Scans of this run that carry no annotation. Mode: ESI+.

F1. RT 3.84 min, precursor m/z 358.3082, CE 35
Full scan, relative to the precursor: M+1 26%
-----
358.308:100
315.677:3
290.877:3
156.114:2
92.058:2
79.922:2
-----

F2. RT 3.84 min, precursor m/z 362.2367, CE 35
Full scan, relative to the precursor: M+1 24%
-----
362.237:7
339.220:78
321.209:100
-----

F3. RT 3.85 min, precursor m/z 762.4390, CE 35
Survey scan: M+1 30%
-----
762.439:80
703.390:100
339.221:19
321.210:29
-----

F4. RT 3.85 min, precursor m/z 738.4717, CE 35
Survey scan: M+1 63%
-----
738.467:100
524.694:3
364.843:3
327.208:3
264.838:3
195.817:3
178.917:3
83.931:1
-----

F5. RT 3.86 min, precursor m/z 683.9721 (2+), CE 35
-----
1321.875:29
1173.807:16
1129.781:19
1085.746:19
1053.596:16
1041.719:13
965.546:20
921.523:28
877.495:17
833.473:13
701.468:11
667.536:33
494.393:15
332.199:11
302.908:11
173.464:100
173.455:27
133.085:35
-----

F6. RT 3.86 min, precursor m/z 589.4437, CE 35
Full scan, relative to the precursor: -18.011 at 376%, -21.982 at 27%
-----
589.440:100
531.387:4
393.946:3
388.694:3
337.704:4
335.219:13
205.895:3
164.033:4
161.171:3
144.812:2
94.112:3
-----

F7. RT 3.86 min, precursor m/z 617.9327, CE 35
-----
548.136:26
513.183:27
510.441:35
507.933:32
343.731:32
316.350:31
213.940:29
189.087:100
89.060:77
-----

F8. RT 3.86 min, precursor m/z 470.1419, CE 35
-----
470.142:52
447.431:28
399.987:34
339.651:30
306.745:32
203.241:35
133.086:78
125.969:29
114.024:30
89.059:100
87.044:51
71.085:31
-----

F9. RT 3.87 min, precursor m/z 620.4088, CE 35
-----
620.410:100
603.409:10
555.150:4
533.792:3
436.655:4
277.216:6
235.181:3
233.189:3
227.201:4
133.085:6
108.989:3
89.059:11
-----

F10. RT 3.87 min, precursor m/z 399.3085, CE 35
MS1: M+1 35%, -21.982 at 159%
-----
383.332:100
365.320:59
330.847:54
326.878:38
308.875:39
307.946:37
175.111:32
154.850:30
149.132:40
147.831:33
147.117:30
133.101:43
109.101:41
107.085:29
105.070:41
95.085:81
93.070:33
81.069:49
-----

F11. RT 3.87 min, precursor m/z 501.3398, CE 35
-----
501.340:100
443.335:5
366.385:4
319.137:6
306.764:4
-----

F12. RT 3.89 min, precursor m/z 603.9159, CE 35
-----
362.237:5
340.224:9
339.221:74
322.213:11
321.210:100
89.059:6
-----

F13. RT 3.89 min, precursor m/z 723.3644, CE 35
-----
723.367:100
715.988:24
706.400:28
695.019:48
689.969:26
654.954:25
385.239:28
351.873:25
241.951:24
116.021:22
-----

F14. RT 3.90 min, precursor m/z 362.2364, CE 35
-----
362.238:9
339.220:69
321.210:100
-----

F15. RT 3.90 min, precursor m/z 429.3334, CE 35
-----
367.793:91
165.090:100
113.030:71
79.874:72
71.884:90
70.010:77
-----

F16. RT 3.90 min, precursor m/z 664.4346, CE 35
-----
664.438:100
647.435:4
630.132:3
629.480:6
608.392:6
564.498:3
552.334:5
524.466:8
496.271:7
454.902:3
337.275:4
329.174:3
293.211:4
277.218:4
227.201:3
133.086:6
89.059:6
81.070:3
-----

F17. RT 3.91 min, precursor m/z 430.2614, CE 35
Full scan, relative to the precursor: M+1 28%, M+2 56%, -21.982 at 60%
-----
430.262:11
394.285:9
358.308:100
-----

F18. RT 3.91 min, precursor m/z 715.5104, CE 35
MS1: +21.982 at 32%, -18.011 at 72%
-----
715.511:100
655.463:2
646.942:1
537.129:1
433.255:2
382.762:1
377.229:3
344.872:1
287.725:1
236.255:2
168.026:1
133.086:2
103.066:1
-----

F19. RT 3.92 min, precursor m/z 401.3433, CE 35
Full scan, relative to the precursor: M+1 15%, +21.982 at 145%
-----
401.342:100
383.331:13
365.322:7
189.127:4
175.111:6
173.132:3
167.184:3
161.096:5
157.101:4
147.116:6
97.101:4
95.085:11
81.070:7
-----

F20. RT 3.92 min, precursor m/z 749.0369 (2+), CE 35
-----
1454.954:20
1453.950:38
1349.914:24
1305.893:17
1261.854:31
1217.818:16
1129.775:25
1097.624:19
1053.591:33
1009.574:30
712.492:19
625.530:16
598.023:24
555.794:20
378.916:16
173.465:100
173.456:89
133.085:29
-----

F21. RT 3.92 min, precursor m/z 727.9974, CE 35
-----
711.567:16
614.659:12
532.411:19
327.229:100
303.895:10
279.968:10
177.113:22
133.087:46
89.060:64
85.101:12
-----

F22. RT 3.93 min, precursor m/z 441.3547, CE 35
-----
441.356:100
405.354:23
358.744:6
326.756:6
316.119:6
198.952:6
181.156:6
-----

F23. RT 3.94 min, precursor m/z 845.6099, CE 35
-----
845.608:100
673.499:12
563.354:11
353.231:7
302.145:4
225.191:5
184.073:9
184.022:4
167.821:4
160.892:3
157.913:4
140.869:4
132.145:5
111.100:3
98.885:2
-----

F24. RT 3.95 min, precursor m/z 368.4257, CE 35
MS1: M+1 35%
-----
368.425:100
350.831:1
340.837:1
340.225:1
322.212:1
256.906:1
71.085:1
-----

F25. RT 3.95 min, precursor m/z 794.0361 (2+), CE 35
-----
1543.014:19
1261.868:18
1009.079:18
897.704:16
843.742:21
794.035:38
745.768:16
611.466:23
546.819:19
538.820:16
333.068:16
223.502:15
199.133:14
198.903:15
184.072:24
173.458:100
167.829:14
133.085:20
-----

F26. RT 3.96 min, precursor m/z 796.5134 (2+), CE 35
-----
1571.031:7
1570.033:20
1140.285:4
943.080:4
796.524:100
574.011:3
513.389:3
388.798:3
350.497:4
326.387:3
310.831:3
310.202:3
302.071:3
287.885:3
254.494:3
227.200:11
184.049:3
173.461:40
-----

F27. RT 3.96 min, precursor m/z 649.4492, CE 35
-----
649.448:100
451.169:4
393.263:4
-----

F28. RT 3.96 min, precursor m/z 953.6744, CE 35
-----
953.673:100
885.863:8
734.182:6
680.661:8
633.859:7
510.157:6
421.023:6
312.002:7
266.781:7
143.932:4
133.934:5
133.086:5
122.974:6
104.090:5
-----

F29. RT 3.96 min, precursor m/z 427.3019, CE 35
-----
427.304:100
360.164:17
324.326:33
321.209:22
223.016:15
175.116:16
111.044:18
85.101:16
72.022:19
-----

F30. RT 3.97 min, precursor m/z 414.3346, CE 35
-----
414.329:100
389.654:13
276.955:14
231.122:13
226.896:14
214.936:15
137.027:13
135.908:12
121.064:17
98.104:15
-----

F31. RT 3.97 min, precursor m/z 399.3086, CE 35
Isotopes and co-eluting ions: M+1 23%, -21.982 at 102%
-----
397.730:91
383.329:88
379.267:80
341.662:86
294.835:100
244.029:85
213.139:75
87.013:78
-----

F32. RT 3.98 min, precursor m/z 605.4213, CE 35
-----
605.423:100
370.751:2
362.850:2
240.996:2
222.126:2
192.914:2
-----

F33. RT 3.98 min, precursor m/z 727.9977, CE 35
-----
638.137:50
615.172:59
614.554:52
532.849:59
532.407:72
496.346:65
318.104:56
258.984:58
133.086:84
91.878:47
89.933:55
89.060:100
-----

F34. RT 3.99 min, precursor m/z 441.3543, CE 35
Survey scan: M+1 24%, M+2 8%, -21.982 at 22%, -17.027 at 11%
-----
441.355:100
381.218:3
302.212:3
221.073:2
89.059:3
-----

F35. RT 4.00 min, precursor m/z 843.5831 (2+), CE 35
-----
1583.251:9
1163.145:10
845.607:100
806.732:9
723.650:9
629.867:9
602.009:9
541.314:10
361.467:9
295.280:8
279.609:8
231.177:8
195.902:8
184.073:18
174.073:8
173.466:59
173.456:69
161.329:8
-----

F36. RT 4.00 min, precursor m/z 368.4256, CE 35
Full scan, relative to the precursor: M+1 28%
-----
368.425:100
71.085:1
-----

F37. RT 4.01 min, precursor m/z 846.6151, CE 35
-----
846.611:100
605.400:53
448.155:65
215.918:51
184.192:44
178.033:43
175.180:54
148.081:39
124.087:42
-----

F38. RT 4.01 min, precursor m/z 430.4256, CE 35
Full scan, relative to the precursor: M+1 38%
-----
402.807:23
358.307:45
352.831:19
272.866:12
186.207:12
166.094:45
165.091:100
66.985:11
-----

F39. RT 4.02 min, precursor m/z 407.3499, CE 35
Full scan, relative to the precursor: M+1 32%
-----
407.349:100
372.998:7
297.236:8
203.257:7
152.145:7
120.077:7
89.059:8
78.999:7
-----

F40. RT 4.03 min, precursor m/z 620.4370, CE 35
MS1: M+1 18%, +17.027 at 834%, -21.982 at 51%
-----
620.441:100
603.409:17
517.389:5
505.853:5
486.952:6
312.961:5
302.246:6
293.799:5
277.216:13
260.271:5
233.189:7
227.200:6
177.112:6
133.086:16
96.961:5
89.059:14
82.009:5
-----

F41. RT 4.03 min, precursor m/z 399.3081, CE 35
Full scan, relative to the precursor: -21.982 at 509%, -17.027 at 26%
-----
399.308:100
293.988:4
219.125:4
196.917:4
82.872:5
80.883:4
75.088:4
-----

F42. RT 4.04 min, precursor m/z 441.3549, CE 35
-----
441.355:100
431.702:4
233.139:4
133.085:7
89.060:4
88.964:4
-----

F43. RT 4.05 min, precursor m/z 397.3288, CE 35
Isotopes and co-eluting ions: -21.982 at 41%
-----
397.329:67
173.461:100
120.330:10
90.380:10
67.482:10
-----

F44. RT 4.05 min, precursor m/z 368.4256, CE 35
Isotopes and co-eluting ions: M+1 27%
-----
368.425:100
85.101:1
71.085:1
-----

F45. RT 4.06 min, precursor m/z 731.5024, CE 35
-----
690.488:37
600.581:37
572.015:37
558.499:38
361.803:36
294.927:31
269.755:34
246.842:38
243.278:31
203.812:31
177.113:67
133.086:76
107.033:35
89.060:100
-----

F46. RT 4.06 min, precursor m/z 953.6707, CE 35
-----
953.673:100
588.890:11
574.208:10
460.033:10
333.713:11
133.148:8
124.979:7
-----

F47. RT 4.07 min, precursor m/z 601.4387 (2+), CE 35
-----
585.448:22
417.260:36
410.637:22
391.041:22
360.422:22
321.605:18
315.468:19
312.910:20
177.112:47
173.467:53
173.457:100
165.769:18
147.376:26
147.366:35
147.356:60
147.346:26
147.337:27
133.086:78
-----

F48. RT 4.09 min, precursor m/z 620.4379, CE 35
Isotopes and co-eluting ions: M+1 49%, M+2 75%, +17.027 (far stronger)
-----
620.441:100
603.410:32
531.581:13
311.088:9
277.216:33
243.150:12
233.189:18
177.112:11
133.085:29
106.952:10
89.059:27
85.864:9
-----

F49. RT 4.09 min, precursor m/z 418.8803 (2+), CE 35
-----
506.951:12
406.380:11
350.893:74
339.336:11
293.712:10
288.921:10
285.561:10
282.904:37
281.885:10
240.148:10
224.967:11
220.933:19
173.460:100
167.918:10
149.023:97
117.763:8
117.528:8
90.976:21
-----

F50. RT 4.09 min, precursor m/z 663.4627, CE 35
-----
663.463:100
607.390:19
565.145:4
551.327:14
495.265:29
439.204:11
383.141:10
327.077:8
307.018:3
113.059:4
89.095:3
-----

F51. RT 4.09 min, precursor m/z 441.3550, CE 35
-----
441.355:100
215.796:29
202.828:29
133.085:53
89.059:48
-----

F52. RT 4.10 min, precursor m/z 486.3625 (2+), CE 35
-----
706.049:8
671.053:8
486.363:100
396.370:7
350.892:13
350.543:7
288.922:12
227.513:7
220.934:10
220.066:23
219.062:25
182.889:6
173.461:63
155.616:7
149.949:6
143.318:6
133.086:6
114.423:4
-----

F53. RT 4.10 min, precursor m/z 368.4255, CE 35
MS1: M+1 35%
-----
368.425:100
340.836:2
282.278:1
164.920:1
144.838:1
132.890:1
71.085:1
67.073:1
-----

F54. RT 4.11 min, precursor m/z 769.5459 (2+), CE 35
-----
1504.609:9
1042.938:8
769.552:14
761.538:10
496.221:8
221.138:18
220.840:6
206.893:6
177.112:22
173.460:100
149.837:6
144.453:6
142.925:5
133.090:6
133.086:38
-----

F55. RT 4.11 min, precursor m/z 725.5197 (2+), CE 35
-----
1214.881:9
1179.068:8
1082.798:9
914.099:9
826.110:9
718.514:8
526.259:8
392.895:8
369.223:8
274.461:7
220.597:6
177.112:20
173.462:100
164.014:9
151.489:6
143.610:6
142.904:6
133.086:29
-----

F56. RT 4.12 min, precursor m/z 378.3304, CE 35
-----
246.226:39
151.096:100
133.085:51
127.033:45
94.120:50
89.059:58
75.101:40
73.028:55
71.085:56
-----

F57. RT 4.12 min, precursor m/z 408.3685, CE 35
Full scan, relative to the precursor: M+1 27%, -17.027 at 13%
-----
196.126:100
195.122:81
105.979:56
89.059:61
-----

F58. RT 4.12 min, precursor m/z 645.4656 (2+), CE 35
-----
755.497:6
647.488:12
647.467:12
184.073:100
173.459:35
133.085:4
-----

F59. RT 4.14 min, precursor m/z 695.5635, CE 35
-----
600.986:35
595.057:35
561.032:36
296.875:34
133.086:63
89.060:100
83.925:33
-----

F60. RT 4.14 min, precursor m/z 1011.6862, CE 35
-----
995.532:100
456.923:60
401.856:62
370.441:58
133.085:84
119.113:38
119.003:37
118.938:39
107.014:33
-----

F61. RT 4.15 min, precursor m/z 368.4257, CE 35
-----
368.425:100
340.838:2
282.279:3
274.906:2
170.832:3
125.001:2
106.977:2
90.977:3
-----

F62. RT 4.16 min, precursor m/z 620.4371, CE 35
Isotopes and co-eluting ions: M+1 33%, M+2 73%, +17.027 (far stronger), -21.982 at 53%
-----
620.440:100
603.411:38
342.213:11
334.780:11
277.216:31
233.189:16
227.200:12
214.958:11
184.785:10
177.112:13
133.086:29
89.059:28
78.875:12
-----

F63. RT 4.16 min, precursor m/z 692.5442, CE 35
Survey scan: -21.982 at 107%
-----
308.005:100
197.056:97
97.090:99
88.036:91
-----

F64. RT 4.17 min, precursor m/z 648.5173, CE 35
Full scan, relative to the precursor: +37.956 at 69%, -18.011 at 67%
-----
560.501:5
405.223:4
275.908:4
220.810:4
185.077:16
184.073:100
124.999:4
86.096:8
-----

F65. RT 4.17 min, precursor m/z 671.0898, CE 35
-----
604.766:48
487.989:40
378.848:43
184.209:43
158.189:41
100.020:35
100.015:46
89.060:100
-----

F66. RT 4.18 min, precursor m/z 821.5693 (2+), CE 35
-----
716.098:17
489.562:12
444.755:12
272.415:11
248.202:11
221.649:12
206.535:11
194.735:12
173.987:10
173.460:100
147.380:13
147.371:15
147.361:32
147.352:20
147.342:15
147.332:10
139.096:9
-----

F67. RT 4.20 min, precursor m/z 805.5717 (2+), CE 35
-----
895.831:10
531.976:10
395.499:11
259.619:10
196.006:8
192.551:8
173.464:100
173.454:35
161.907:7
153.517:7
151.734:9
147.798:8
138.206:6
136.465:7
134.089:8
-----

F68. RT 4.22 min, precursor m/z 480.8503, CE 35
-----
365.969:52
282.905:72
241.216:58
239.149:92
208.857:53
196.108:49
191.137:52
138.830:46
135.962:59
133.086:100
131.014:45
123.116:61
93.057:55
89.060:94
73.026:46
-----

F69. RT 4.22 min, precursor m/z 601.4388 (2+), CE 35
-----
1195.318:22
1013.008:23
980.340:19
945.039:21
832.703:25
799.488:21
603.409:32
585.449:38
506.974:21
416.258:26
392.090:22
363.402:20
349.733:18
177.112:22
173.466:96
173.456:100
134.089:25
133.086:72
-----

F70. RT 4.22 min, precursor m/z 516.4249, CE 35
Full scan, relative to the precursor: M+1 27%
-----
355.321:79
342.330:80
265.780:66
182.113:64
165.090:100
109.928:67
98.015:72
93.131:72
-----

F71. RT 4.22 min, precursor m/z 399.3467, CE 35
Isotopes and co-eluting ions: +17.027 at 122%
-----
273.820:84
269.294:81
140.073:97
124.911:81
97.101:97
97.019:100
76.925:80
-----

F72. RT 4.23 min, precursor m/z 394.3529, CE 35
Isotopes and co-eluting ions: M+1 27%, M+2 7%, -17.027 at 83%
-----
309.058:45
243.182:34
190.124:45
163.119:35
157.036:36
130.086:100
98.111:39
89.059:54
70.065:87
-----

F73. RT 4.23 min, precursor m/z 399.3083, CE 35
-----
399.308:100
395.674:11
187.782:10
165.127:11
97.101:11
83.085:16
71.085:13
63.017:10
-----

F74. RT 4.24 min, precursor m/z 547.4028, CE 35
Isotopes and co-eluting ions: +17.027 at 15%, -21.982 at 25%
-----
502.345:54
446.282:43
429.252:5
390.220:100
361.809:5
334.156:36
308.046:5
278.094:20
240.887:6
181.786:5
126.991:5
121.993:5
92.104:6
-----

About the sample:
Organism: Homo sapiens
Mass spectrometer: Obitrap ID-X Tribrid
Time: 2-10 days (fresh, pre-placement)
Clinical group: deceased body donor
Method: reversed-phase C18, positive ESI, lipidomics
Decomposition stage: Fresh
Material: tibial bone
Data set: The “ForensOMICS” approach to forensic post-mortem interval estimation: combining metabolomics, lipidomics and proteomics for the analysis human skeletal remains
